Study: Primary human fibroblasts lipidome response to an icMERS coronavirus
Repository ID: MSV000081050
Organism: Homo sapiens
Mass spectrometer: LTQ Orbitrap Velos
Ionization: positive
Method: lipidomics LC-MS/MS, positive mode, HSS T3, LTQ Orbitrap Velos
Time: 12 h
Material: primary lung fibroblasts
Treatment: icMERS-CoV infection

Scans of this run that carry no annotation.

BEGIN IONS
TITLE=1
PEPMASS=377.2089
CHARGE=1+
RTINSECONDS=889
95.0004 35
137.0219 35
195.2435 31
207.2515 61
210.0201 70
231.0825 85
237.2850 31
289.3207 38
291.2204 63
293.2477 60
317.1945 558
318.3432 47
331.3256 75
335.2528 999
341.3650 41
359.4034 313
360.3747 62
END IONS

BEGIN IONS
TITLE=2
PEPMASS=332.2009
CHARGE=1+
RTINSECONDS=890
146.1259 100
146.9624 77
150.1844 151
161.1874 57
164.1808 63
169.1043 151
182.1871 65
190.1431 223
201.1147 72
204.1104 117
207.0716 49
209.0396 126
219.1427 457
220.0916 108
228.2888 113
236.2276 100
243.0843 137
253.0977 192
254.0760 116
255.1255 226
257.0112 95
268.2836 69
269.3229 48
272.2111 680
273.3217 198
276.0765 55
279.2806 99
287.1873 102
291.8568 195
297.2455 193
300.2787 283
302.1491 193
303.1063 81
314.3322 999
315.2933 856
324.0925 113
END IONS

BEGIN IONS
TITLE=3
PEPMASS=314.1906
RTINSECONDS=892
76.0601 85
105.0526 36
152.1937 30
183.0691 217
184.1558 662
185.0815 992
195.2318 35
212.1588 38
214.0836 177
219.1581 221
234.9693 48
236.1136 39
254.0800 67
258.2085 67
269.1850 76
272.2021 30
279.1397 87
282.2455 102
286.2701 44
296.2461 999
297.1740 532
298.0694 206
298.8520 48
END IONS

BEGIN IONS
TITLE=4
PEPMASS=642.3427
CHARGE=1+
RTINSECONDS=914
134.9625 76
173.1424 64
189.0768 37
191.0527 203
209.1028 32
321.2912 42
325.2196 304
327.2330 133
339.3528 38
341.2266 41
419.3058 232
457.3313 152
475.3246 999
493.3969 118
501.4549 37
589.4744 96
607.4180 123
625.4489 186
END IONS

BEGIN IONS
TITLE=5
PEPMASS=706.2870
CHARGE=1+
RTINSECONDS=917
133.0917 42
175.0808 33
237.1928 39
248.3080 81
264.1939 67
265.2507 39
292.2667 55
309.3458 72
335.3904 41
361.8536 32
411.2752 38
508.5704 41
522.6353 45
538.9994 35
568.1800 39
571.2931 37
574.4957 34
595.5769 62
599.8975 32
603.7634 40
611.5702 45
618.6105 49
619.3779 33
620.4996 65
630.4415 47
643.6196 82
645.6125 52
647.0901 47
648.4448 210
649.4241 55
661.5494 999
662.3156 42
668.0330 38
668.6740 60
670.4404 33
688.2517 112
END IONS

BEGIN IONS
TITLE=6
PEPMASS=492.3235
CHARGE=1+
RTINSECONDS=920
405.3634 219
447.5329 36
474.1956 55
475.3339 999
483.7388 395
END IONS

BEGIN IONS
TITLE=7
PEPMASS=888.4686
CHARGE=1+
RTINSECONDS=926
419.4515 56
493.2591 999
546.2833 37
569.3086 100
703.4268 274
736.0833 36
776.2118 47
777.5073 572
801.6604 39
803.4305 72
812.4141 32
828.6276 89
844.7947 54
856.4267 112
863.1860 49
870.2254 52
871.2747 146
END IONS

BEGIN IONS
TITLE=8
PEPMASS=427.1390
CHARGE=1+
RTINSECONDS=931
110.9971 38
129.1057 218
167.1700 38
185.0786 163
193.0045 34
203.1118 57
227.0565 112
269.1807 999
271.1243 35
287.2716 361
297.2360 38
299.3013 32
307.2012 73
313.2713 37
315.2440 397
320.3759 34
335.0901 30
354.2473 33
367.3705 94
369.2212 88
371.3146 76
382.2966 33
391.2723 31
409.3180 313
410.3567 99
418.4079 99
END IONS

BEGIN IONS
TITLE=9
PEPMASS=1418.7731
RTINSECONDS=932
383.3010 34
401.2628 126
529.3865 71
583.2908 43
601.3829 210
711.4963 36
729.3706 150
783.5569 37
801.6110 224
929.0762 36
929.7365 130
983.7566 54
1001.6705 267
1111.7096 31
1129.7683 115
1183.7683 58
1201.6852 205
1311.6624 70
1329.6895 350
1365.9067 35
1383.9973 70
1401.7728 999
END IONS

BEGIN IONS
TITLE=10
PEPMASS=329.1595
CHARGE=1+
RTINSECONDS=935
98.9839 930
106.0779 44
108.9918 40
133.0640 48
147.0780 57
179.9920 58
187.1119 287
209.0961 99
226.8870 93
262.7360 48
268.2632 999
269.1901 81
END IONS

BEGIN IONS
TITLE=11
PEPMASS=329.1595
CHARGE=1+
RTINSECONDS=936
157.0326 57
175.0626 33
187.1676 100
207.2425 57
209.0307 99
213.0592 293
217.0474 257
229.1490 45
251.0771 197
253.0244 279
259.2061 71
268.2462 126
269.1288 405
273.0692 999
311.1994 168
END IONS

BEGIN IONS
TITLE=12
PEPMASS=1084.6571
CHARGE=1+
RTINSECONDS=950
251.0640 58
265.0544 36
309.1884 33
327.2819 35
329.1687 298
353.2755 30
355.2272 45
373.3183 57
397.2591 43
415.2809 45
477.2572 157
521.2116 32
611.4591 45
653.4778 34
697.4847 53
875.6946 37
963.5913 393
979.7150 38
1023.6918 43
1067.1152 135
1067.7802 999
END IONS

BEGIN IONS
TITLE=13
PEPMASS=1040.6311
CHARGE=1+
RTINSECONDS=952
251.1445 48
327.2065 35
329.2294 173
353.2820 33
373.2756 41
477.3539 173
815.5541 36
919.6356 317
979.5834 60
1023.6439 999
END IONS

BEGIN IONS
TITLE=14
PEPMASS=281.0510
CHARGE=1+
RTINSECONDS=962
123.0577 48
138.8478 33
155.1172 33
169.0781 33
179.2158 39
197.0644 37
221.2093 35
225.2283 31
235.2949 174
245.1924 319
263.2841 999
264.1313 47
END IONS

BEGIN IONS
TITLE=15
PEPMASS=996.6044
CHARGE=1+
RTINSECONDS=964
251.1286 53
329.2549 139
373.2770 37
477.2800 142
521.3591 38
771.6266 45
875.5893 368
978.5578 42
979.6354 999
END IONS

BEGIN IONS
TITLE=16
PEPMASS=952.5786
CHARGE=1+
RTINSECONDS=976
329.1929 120
353.2083 37
373.3062 47
477.3175 121
727.5863 46
831.5450 443
891.6543 31
934.4169 33
935.6200 999
END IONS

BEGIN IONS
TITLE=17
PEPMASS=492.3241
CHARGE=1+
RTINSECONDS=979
124.0457 51
147.9745 51
175.1120 308
190.9896 50
207.0654 180
217.2525 54
283.0972 134
292.1967 46
340.0869 49
341.1385 999
346.3508 51
350.9218 51
413.3172 52
443.2730 53
479.8812 59
END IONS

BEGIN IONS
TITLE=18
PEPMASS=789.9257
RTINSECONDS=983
604.6292 129
605.7137 96
610.9933 30
703.2865 101
727.6794 40
735.6078 40
744.8538 109
745.5668 47
763.8939 36
772.5784 999
773.6893 267
781.1403 197
END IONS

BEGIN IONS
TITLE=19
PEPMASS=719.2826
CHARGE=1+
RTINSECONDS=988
175.0536 57
184.0501 91
309.2628 41
329.2769 39
341.3066 52
389.4165 45
402.4304 31
418.3585 46
445.8521 35
496.5745 33
507.4097 31
509.3749 36
525.2871 43
529.4738 57
578.6430 45
581.6327 999
602.6306 39
607.5506 83
615.7871 38
617.1178 33
660.1774 40
661.2923 96
674.7523 93
675.7938 46
683.6782 34
684.6614 38
701.5120 249
702.3955 185
710.7099 134
END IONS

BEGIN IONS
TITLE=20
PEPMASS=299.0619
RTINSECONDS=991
159.1169 191
205.9803 43
205.9982 64
211.1486 172
253.1950 999
255.8027 54
268.2646 138
270.2810 126
278.8295 43
281.1912 122
END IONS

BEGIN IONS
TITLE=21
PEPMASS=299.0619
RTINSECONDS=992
187.1691 38
197.1559 62
199.0509 63
215.2460 70
239.2236 63
253.2297 999
281.2815 727
282.3520 148
283.0819 153
END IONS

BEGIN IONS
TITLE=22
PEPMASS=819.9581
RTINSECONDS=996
201.1386 127
329.0707 188
401.2932 372
402.3548 195
418.2832 331
419.4186 185
428.6937 107
511.2411 154
529.4476 139
583.6298 115
601.6028 131
602.5394 243
610.4243 174
611.0529 178
619.6188 119
674.7264 128
692.9538 95
702.3408 130
710.4320 156
711.1846 410
712.4036 87
729.4337 92
730.4421 94
757.5751 94
766.2908 232
774.9556 666
775.7027 358
783.6874 154
784.5811 85
793.4824 121
794.1470 148
802.4421 999
803.0469 343
803.6780 289
811.0806 722
811.6978 116
END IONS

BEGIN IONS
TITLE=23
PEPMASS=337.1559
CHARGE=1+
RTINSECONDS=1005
109.1005 30
155.1459 19
155.9548 19
204.0126 20
227.0950 20
291.2594 20
308.9650 24
309.3432 21
319.2603 25
337.1554 999
END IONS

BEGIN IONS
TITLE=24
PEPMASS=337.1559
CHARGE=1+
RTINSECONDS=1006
95.0452 35
109.0214 131
123.1026 48
133.0116 34
172.1551 53
193.0716 43
207.2386 113
215.2361 57
225.2855 59
249.1690 81
253.2718 37
265.3292 31
279.1044 66
295.2917 65
295.9174 72
301.3544 185
319.3697 999
END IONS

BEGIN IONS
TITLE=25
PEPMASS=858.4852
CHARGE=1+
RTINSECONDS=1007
187.1062 39
201.0302 72
241.1623 136
255.0988 268
387.3180 341
401.2186 148
441.3234 412
455.3571 221
515.3213 65
529.3416 49
587.3547 458
641.3490 999
715.4266 454
769.5425 195
END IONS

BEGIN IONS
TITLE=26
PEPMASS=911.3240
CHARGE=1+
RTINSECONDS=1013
221.1592 68
267.3362 45
279.2010 31
314.7520 49
329.3337 44
331.2982 55
373.2345 33
401.3471 39
476.4791 36
479.5080 46
480.9458 103
523.5407 36
551.4604 30
568.4531 50
569.6837 102
613.6000 31
635.5796 82
647.9539 47
651.8423 39
652.5440 50
657.0778 34
685.5613 75
745.8361 34
765.5789 34
779.5303 58
788.7762 97
789.6190 382
790.6873 34
801.7164 96
834.8314 39
845.3560 114
865.0307 40
875.6025 40
892.5678 172
893.6650 999
894.8721 251
END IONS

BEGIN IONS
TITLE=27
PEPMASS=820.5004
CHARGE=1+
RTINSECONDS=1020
329.3602 34
330.3401 36
478.3703 43
699.5025 124
700.5341 487
803.7210 85
804.6193 999
END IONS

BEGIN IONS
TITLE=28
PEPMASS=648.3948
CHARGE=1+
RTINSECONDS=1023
185.1101 230
199.1847 62
287.2544 43
301.2043 233
371.3741 72
385.4034 277
487.4298 362
491.5537 33
571.5630 254
631.5193 999
END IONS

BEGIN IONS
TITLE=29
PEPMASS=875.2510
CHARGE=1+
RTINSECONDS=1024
351.2195 82
360.3283 48
390.0227 54
506.3974 48
513.2106 45
555.2845 106
558.2718 151
572.5109 236
590.3182 122
591.2723 45
656.4594 57
690.9035 312
701.5511 98
707.6282 73
729.4586 69
735.3905 83
746.4716 173
770.4813 92
774.3825 84
799.4236 47
804.5624 104
816.4993 86
818.5803 76
831.6806 147
839.9632 168
857.5325 999
858.5524 73
865.4695 207
END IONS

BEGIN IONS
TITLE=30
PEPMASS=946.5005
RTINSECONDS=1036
325.3615 42
493.3659 32
494.4032 74
495.3911 40
624.5540 35
644.6244 37
645.6403 31
742.5251 35
743.6420 48
760.6269 62
761.6622 74
778.5316 82
779.6409 140
817.7143 55
911.5788 119
928.6041 116
929.6468 999
END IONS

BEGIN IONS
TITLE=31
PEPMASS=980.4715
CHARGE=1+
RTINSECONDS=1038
227.0792 215
493.4452 999
511.2846 381
579.6423 43
672.6420 50
709.6772 35
776.0106 51
777.6294 633
795.4845 655
830.0964 37
832.7574 45
903.6847 31
922.7015 36
945.6573 47
963.1702 71
END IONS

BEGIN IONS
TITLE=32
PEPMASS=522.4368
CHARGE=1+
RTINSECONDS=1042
145.0798 135
217.0860 66
288.6845 42
289.3008 208
361.2949 77
433.4370 79
503.6659 30
505.3831 999
END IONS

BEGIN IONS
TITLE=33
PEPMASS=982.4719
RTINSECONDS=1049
227.1949 149
229.0839 252
234.9988 104
260.0977 119
420.4366 179
493.4375 297
494.4280 641
495.5776 56
496.4265 115
505.3990 60
513.5141 174
563.8201 364
570.5916 60
605.3317 125
662.5634 63
672.1828 108
715.6972 56
745.2883 114
748.5720 56
768.7406 127
777.6040 999
779.6230 311
796.4137 80
797.6049 356
810.5626 233
820.5677 608
821.1851 54
825.6033 103
880.7684 66
889.5175 151
896.5799 950
897.5561 224
922.4623 50
938.5648 105
941.7117 109
965.6154 465
END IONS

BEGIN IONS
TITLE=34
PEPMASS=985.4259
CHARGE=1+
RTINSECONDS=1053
634.5591 37
661.4404 32
794.4116 32
815.2155 41
872.1085 35
893.5826 57
949.5512 999
950.4371 310
966.7618 36
967.5121 84
END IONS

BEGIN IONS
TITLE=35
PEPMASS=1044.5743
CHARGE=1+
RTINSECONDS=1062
241.1528 151
255.2272 117
373.1659 125
387.2239 254
401.3642 59
427.3660 106
441.3273 533
455.4727 86
515.4868 80
569.8213 40
573.4398 309
587.4216 218
627.4914 377
641.5195 302
701.5067 223
715.5343 146
773.6100 482
827.5715 999
900.5990 36
901.5791 636
902.1829 46
955.7724 182
959.3989 55
973.7446 52
986.7580 147
1027.5400 52
END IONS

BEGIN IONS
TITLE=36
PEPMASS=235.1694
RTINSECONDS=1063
111.1281 212
118.1166 303
119.1361 32
121.1390 45
123.1648 47
125.0912 44
135.1104 110
137.0815 162
139.0286 31
149.1845 33
151.1087 515
161.1921 138
165.1811 999
165.8076 31
175.1528 39
179.1192 382
193.1848 142
193.9907 38
207.2535 123
217.2682 667
217.8843 57
END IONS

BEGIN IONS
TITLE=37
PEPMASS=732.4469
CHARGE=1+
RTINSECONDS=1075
184.0445 49
507.3621 128
611.3469 718
714.3668 60
715.5300 999
END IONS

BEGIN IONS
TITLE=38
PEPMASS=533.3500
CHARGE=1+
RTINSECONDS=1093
97.0641 232
140.1303 150
214.9714 174
254.2288 121
283.3238 102
306.2869 122
313.2518 92
318.3053 126
335.1752 85
341.6745 160
371.3557 88
376.3569 109
399.4279 207
403.2266 113
405.7562 109
411.3487 149
413.2759 349
417.3828 260
420.4518 225
428.2598 114
428.9668 171
432.3077 268
457.4111 93
460.5592 172
462.7780 91
475.4578 476
487.5523 111
489.4391 351
490.2627 97
491.5721 85
497.5355 179
501.4325 318
515.5298 999
516.5376 807
522.2325 245
525.0024 532
END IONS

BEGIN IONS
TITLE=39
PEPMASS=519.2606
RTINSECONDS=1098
123.0995 37
139.0352 31
157.1490 31
217.0984 76
219.1505 111
293.2388 95
299.1730 127
331.2865 38
335.2625 74
386.2680 36
420.6623 88
431.3698 55
434.3846 80
437.4805 59
457.9906 65
459.3706 533
460.3602 999
461.4934 144
463.3666 31
464.7949 32
473.3400 92
477.4779 109
484.5474 79
486.9790 55
491.5590 30
498.5209 93
500.4109 52
501.5324 422
502.4931 193
510.8492 58
END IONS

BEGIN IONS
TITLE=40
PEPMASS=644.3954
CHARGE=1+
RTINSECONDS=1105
419.2914 110
523.3546 461
627.4174 999
END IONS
